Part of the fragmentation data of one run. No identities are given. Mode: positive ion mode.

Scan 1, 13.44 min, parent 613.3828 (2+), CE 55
95.050|6
95.086|7
105.034|100
107.086|5
145.016|5
149.023|24
150.984|15
166.979|23
170.974|6
178.078|11
179.086|16
182.974|9
193.977|6
194.974|35
196.975|20
200.985|8
203.627|20
211.988|8
212.984|28
214.985|10
217.990|7
220.953|13
238.963|21
261.980|6
283.263|19
284.267|6
287.074|7
289.088|5
299.001|9
304.866|8
307.099|9
311.295|24
312.298|6
324.980|11
342.991|16
356.353|7

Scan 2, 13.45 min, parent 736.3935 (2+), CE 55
105.034|100
107.086|9
109.102|16
135.117|9
147.117|44
149.024|26
150.984|11
161.133|11
166.979|20
178.078|23
179.086|48
194.974|38
196.975|17
212.985|24
214.985|15
220.954|12
233.649|9
238.964|33
239.046|13
267.251|11
268.264|10
280.264|11
287.074|13
304.866|58
304.887|18
307.098|11
324.981|15
327.079|15
337.024|58
393.086|13
469.117|13
503.071|11
525.180|12
670.039|10
673.307|9
1343.521|9

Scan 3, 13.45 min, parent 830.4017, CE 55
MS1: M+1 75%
74.041|9
86.105|8
178.078|79
179.086|100
304.877|15
335.248|9
712.782|9
721.265|9
793.002|12

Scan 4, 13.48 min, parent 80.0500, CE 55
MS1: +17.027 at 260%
52.019|4
53.003|4
53.039|4
54.035|100
70.998|3
73.906|2
73.986|2
80.050|81

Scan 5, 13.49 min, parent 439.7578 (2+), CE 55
68.340|5
68.401|6
68.425|5
71.086|30
77.459|6
80.842|5
84.540|6
95.050|9
105.034|100
106.037|8
121.133|5
131.000|6
143.001|7
145.016|10
149.024|7
166.979|8
168.979|6
170.974|6
178.078|39
179.086|60
186.990|6
194.052|5
194.974|10
196.975|43
198.970|11
203.992|21
214.985|22
216.981|6
238.963|6
283.264|8
304.880|12
327.079|20
471.921|5
697.079|5
710.817|6
772.393|6

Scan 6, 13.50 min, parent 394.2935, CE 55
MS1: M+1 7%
57.071|11
58.074|4
65.039|2
71.086|8
72.090|4
121.029|7
122.032|6
123.033|1
134.097|1
149.024|100
150.027|94
151.028|47
152.031|8
191.053|1
304.875|4

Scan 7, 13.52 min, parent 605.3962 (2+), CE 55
84.430|6
91.362|7
97.827|6
107.583|6
132.974|6
148.510|6
149.024|17
178.078|8
179.002|15
179.086|19
197.012|91
205.112|23
215.023|30
220.028|8
222.992|52
223.237|6
241.002|100
246.008|14
259.013|7
275.692|6
276.438|6
309.138|26
327.148|10
335.117|11
353.127|35
374.572|6
400.152|6
400.904|6
433.152|6
496.350|6
636.794|6
773.090|7
779.625|6
978.059|7
1040.330|6
1208.208|8

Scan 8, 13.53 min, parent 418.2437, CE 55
57.071|4
71.086|2
72.938|2
95.050|2
105.034|7
120.081|2
149.023|2
150.984|3
166.979|3
169.065|9
177.058|2
177.070|2
178.065|10
178.078|74
179.061|2
179.086|100
180.089|8
194.974|2
196.076|42
197.079|3
238.964|2
304.865|2
352.773|2

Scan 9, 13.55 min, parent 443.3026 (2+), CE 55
65.398|5
65.524|5
67.055|9
68.131|6
70.943|7
71.086|5
73.929|6
74.089|5
77.151|6
81.071|35
84.081|7
95.086|11
97.102|5
100.966|5
102.092|25
120.058|100
122.055|11
123.117|23
125.346|6
135.117|5
145.050|11
146.073|6
179.086|8
187.866|6
188.070|6
191.763|5
210.975|6
260.781|6
283.264|30
284.266|9
340.321|7
450.963|6
547.034|7
644.448|6
655.955|6
852.921|5

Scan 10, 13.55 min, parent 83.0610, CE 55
55.055|2
56.050|100
57.054|2
64.979|26
83.061|88

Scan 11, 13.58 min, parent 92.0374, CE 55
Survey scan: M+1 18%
52.019|100
65.027|11
65.039|16
89.002|21

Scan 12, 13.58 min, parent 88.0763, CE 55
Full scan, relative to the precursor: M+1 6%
58.066|1
70.066|7
88.076|100

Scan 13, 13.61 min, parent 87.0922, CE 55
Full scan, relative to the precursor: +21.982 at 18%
58.066|5
59.061|4
70.066|48
75.047|2
87.092|100

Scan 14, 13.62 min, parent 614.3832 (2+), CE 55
90.948|4
95.050|5
105.034|100
106.037|7
131.000|6
140.985|7
143.000|6
145.016|9
149.024|24
150.984|8
157.016|6
166.979|15
168.959|4
168.980|8
182.974|7
194.974|22
196.975|44
198.970|6
202.548|9
212.984|17
214.985|18
217.990|4
219.991|6
220.953|7
235.026|9
238.964|16
247.027|5
257.011|4
263.058|6
287.073|6
299.001|4
304.870|6
319.012|4
324.980|8
342.990|10
344.991|4

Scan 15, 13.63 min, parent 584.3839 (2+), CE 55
81.071|3
95.050|8
105.034|100
106.037|7
116.985|5
131.000|4
140.985|6
143.000|5
145.016|10
149.024|14
157.016|4
166.979|7
168.980|6
170.996|4
179.086|5
194.974|8
196.975|50
198.970|6
203.999|5
205.756|7
212.985|8
214.985|27
219.991|8
220.953|5
233.011|3
235.027|9
238.964|5
240.964|4
247.026|5
249.043|5
263.058|9
283.263|5
304.873|5
319.012|5
342.989|4
344.992|4

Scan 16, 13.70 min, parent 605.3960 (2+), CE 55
87.315|4
95.086|5
132.044|4
149.023|25
178.078|5
179.002|19
179.086|12
187.101|6
195.013|7
197.012|100
198.881|4
202.243|24
202.255|7
203.096|9
205.112|31
211.028|4
215.023|36
220.028|10
222.992|63
223.122|9
223.995|6
241.002|96
242.006|5
246.008|15
259.013|7
264.018|11
297.462|4
304.878|19
309.139|17
327.148|14
332.156|4
335.117|11
353.127|34
358.133|7
376.144|7
1067.413|4

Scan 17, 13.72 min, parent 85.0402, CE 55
56.050|7
57.054|7
58.066|17
68.050|23
85.040|100

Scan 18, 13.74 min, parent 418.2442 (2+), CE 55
58.736|8
59.623|8
61.065|10
63.474|10
68.725|10
69.071|10
70.862|10
71.086|26
74.476|10
95.683|8
105.034|33
105.734|9
107.249|9
140.266|9
142.216|9
142.559|11
149.024|14
166.979|11
168.958|9
178.078|35
178.086|9
179.086|100
180.090|12
182.138|9
194.974|22
196.076|35
211.961|8
237.059|10
238.964|15
239.051|9
249.068|18
305.130|11
629.250|10

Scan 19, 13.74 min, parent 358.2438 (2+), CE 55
55.055|14
56.966|21
57.071|66
59.145|15
67.055|21
69.071|18
71.086|21
71.187|15
80.399|15
81.071|32
85.102|16
86.061|17
86.097|27
88.076|14
93.070|20
95.086|39
107.086|18
109.102|38
119.086|21
121.101|21
123.117|14
135.117|14
146.974|34
147.117|14
164.985|100
188.001|19
197.012|20
203.264|54
203.276|19
241.002|13
298.301|16
304.870|56
307.136|21
309.152|19
329.178|20
370.392|13

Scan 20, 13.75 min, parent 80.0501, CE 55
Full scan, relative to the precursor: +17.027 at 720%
52.019|2
53.003|5
53.039|5
53.998|3
54.035|100
57.912|2
57.950|1
80.050|63

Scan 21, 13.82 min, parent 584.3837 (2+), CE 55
81.070|11
95.050|6
95.086|5
102.092|21
103.095|6
105.034|100
106.037|4
115.039|4
116.985|7
123.117|6
131.001|7
140.985|7
143.001|6
145.016|13
149.024|12
150.984|6
157.016|5
159.032|5
166.979|10
168.980|6
179.086|5
186.990|5
194.974|12
196.975|51
198.970|5
212.985|9
214.985|31
219.991|10
235.026|12
238.964|12
263.058|9
283.263|6
311.295|15
312.298|20
326.980|5
344.990|6

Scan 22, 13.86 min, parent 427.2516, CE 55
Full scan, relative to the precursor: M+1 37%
81.071|4
146.060|1
169.035|1
178.077|2
178.966|1
179.086|3
182.996|1
192.982|1
194.996|2
196.976|2
197.012|20
198.991|24
210.991|3
213.007|31
214.007|2
214.986|73
215.985|5
216.965|1
217.002|6
222.007|3
229.002|100
230.001|6
230.981|15
231.017|4
232.997|33
233.996|2
236.023|3
238.002|6
247.012|23
248.012|2
248.991|12
249.992|1
252.017|5
265.075|1
281.069|2
304.867|2

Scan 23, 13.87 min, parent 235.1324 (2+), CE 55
52.301|10
52.989|10
57.071|12
63.298|12
63.471|12
68.595|10
71.239|10
71.241|10
74.338|9
76.912|10
77.445|9
80.852|11
81.071|11
88.135|9
95.061|15
95.086|26
108.542|12
110.072|13
116.647|9
118.014|11
118.461|15
118.571|11
121.792|10
126.486|11
130.097|11
165.070|13
192.124|13
192.358|12
202.387|100
222.113|10
228.524|12
304.865|49
304.886|19
374.715|12
388.427|11
456.627|11

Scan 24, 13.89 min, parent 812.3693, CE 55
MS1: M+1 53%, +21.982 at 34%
72.082|5
84.081|2
98.061|2
102.055|2
112.112|2
113.071|5
155.118|7
178.078|43
179.086|100
180.089|6
198.124|2

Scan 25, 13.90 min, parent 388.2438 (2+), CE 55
57.071|7
57.854|3
60.376|3
60.889|3
60.901|4
61.747|3
63.306|3
63.391|3
65.616|3
65.828|3
67.000|3
68.410|3
68.493|4
68.509|4
92.733|3
121.966|5
149.023|6
152.062|3
157.580|3
165.070|14
167.086|100
177.070|8
195.081|56
202.111|29
205.077|10
205.949|3
239.953|3
242.335|3
248.522|3
304.875|18
338.597|3
397.245|3
525.780|4
573.101|4

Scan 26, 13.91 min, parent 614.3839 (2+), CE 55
93.070|5
95.050|8
105.034|100
106.037|9
106.905|6
113.337|6
129.132|5
140.985|8
149.023|44
166.979|6
178.078|8
179.086|13
187.833|5
194.975|13
196.975|37
198.970|7
208.273|6
212.985|11
214.985|25
238.964|13
247.027|7
263.057|7
273.086|8
311.966|6
324.980|8
342.990|9
344.990|8
431.757|7
471.859|6
974.692|7

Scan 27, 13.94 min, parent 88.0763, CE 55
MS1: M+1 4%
59.028|1
70.066|4
77.986|1
88.076|100

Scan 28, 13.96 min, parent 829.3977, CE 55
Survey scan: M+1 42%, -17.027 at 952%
60.946|1
72.082|5
84.082|1
98.060|2
102.055|3
113.071|4
155.118|5
167.129|1
178.078|42
179.086|100
180.089|6
198.124|3
242.907|1
585.601|1
739.744|1
784.887|1

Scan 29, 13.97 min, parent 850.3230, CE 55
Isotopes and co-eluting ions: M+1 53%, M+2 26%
73.978|20
179.086|66
242.072|22
304.861|56
304.882|100
355.352|22
362.285|25
375.954|23
397.780|22
670.600|26
711.559|23

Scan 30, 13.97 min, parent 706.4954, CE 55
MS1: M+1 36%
57.071|18
91.055|3
147.117|4
178.078|7
179.086|4
233.037|4
251.048|14
304.864|11
304.886|6
325.253|2
327.078|100
328.082|10
383.141|42
384.145|3
439.204|29
440.207|2
464.560|2
469.123|2
489.954|2
495.267|7
533.374|2
603.291|3
637.856|2

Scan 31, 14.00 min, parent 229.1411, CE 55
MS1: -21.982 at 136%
55.055|47
60.925|53
60.965|44
67.055|100
69.071|89
70.066|41
81.071|43
88.040|49
95.086|84
96.089|47
109.102|34
114.041|36
122.072|42
139.182|46
172.955|41

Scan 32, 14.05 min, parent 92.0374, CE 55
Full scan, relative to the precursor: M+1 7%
52.019|100
59.931|13
65.039|43
71.104|12
84.930|13
89.003|24

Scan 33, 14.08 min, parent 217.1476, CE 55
55.055|51
73.949|35
81.045|48
81.071|66
83.061|42
89.964|51
95.061|44
105.070|85
108.056|36
109.077|42
109.102|74
110.072|59
119.061|41
119.086|83
121.102|45
133.076|40
135.067|44
136.087|50
138.995|83
146.071|43
147.117|38
158.072|50
166.979|100
175.098|85

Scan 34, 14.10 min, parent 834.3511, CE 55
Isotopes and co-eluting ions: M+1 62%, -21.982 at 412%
65.952|5
65.983|6
100.902|6
178.078|71
179.086|100
180.089|10
187.143|6
200.041|6
219.078|7
304.861|11
304.882|20
376.191|6
390.214|7
561.722|6

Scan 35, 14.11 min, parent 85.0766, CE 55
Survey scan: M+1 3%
56.050|15
57.046|10
58.066|36
68.050|19
85.077|100

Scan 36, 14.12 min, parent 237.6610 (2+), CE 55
55.055|78
57.071|39
67.055|26
68.070|15
69.071|100
70.839|14
70.880|16
71.539|15
72.938|31
74.912|14
81.071|45
83.086|39
89.964|50
90.948|31
93.070|19
95.086|51
97.065|14
97.102|17
107.086|17
109.102|21
113.964|17
131.975|31
146.974|15
149.985|15
167.086|40
172.006|16
181.065|29
188.000|14
195.081|16
198.185|14
213.186|14
222.777|14
283.121|14
347.965|16
401.988|13
405.144|16

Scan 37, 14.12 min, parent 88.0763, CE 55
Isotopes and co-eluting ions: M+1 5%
60.993|1
70.066|3
88.076|100

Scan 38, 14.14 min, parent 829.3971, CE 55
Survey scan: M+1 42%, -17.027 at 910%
70.066|1
72.082|4
74.024|2
84.082|2
98.061|2
102.056|2
112.113|2
113.071|4
155.118|8
155.194|1
156.102|1
167.129|1
178.078|42
179.086|100
180.089|5
198.124|3
267.042|3
291.781|1
304.872|3
376.687|1
524.595|1
629.296|1

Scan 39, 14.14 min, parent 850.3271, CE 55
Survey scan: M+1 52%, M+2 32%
178.078|41
179.086|81
304.862|100
304.884|96
308.931|28
322.706|30
519.203|29
520.887|27
524.971|25
785.296|34
812.240|37

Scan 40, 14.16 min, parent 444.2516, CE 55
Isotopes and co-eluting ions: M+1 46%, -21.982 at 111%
61.080|13
91.058|20
105.034|23
120.885|13
147.896|11
162.062|14
178.078|12
179.085|21
202.248|100
204.979|14
225.043|15
281.724|13
304.862|31
304.883|36

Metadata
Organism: Bacteroides fragilis
Mass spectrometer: Thermo Q-Exactive HF
Study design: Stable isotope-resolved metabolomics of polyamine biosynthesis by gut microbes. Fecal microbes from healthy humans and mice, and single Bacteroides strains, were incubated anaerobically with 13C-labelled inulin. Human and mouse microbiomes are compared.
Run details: strain: ATCC 25285; material: microbial cells; method: Fmoc-derivatization-LC-HRMS; treatment: 13C-labelled inulin tracer; time: 24 h
Project: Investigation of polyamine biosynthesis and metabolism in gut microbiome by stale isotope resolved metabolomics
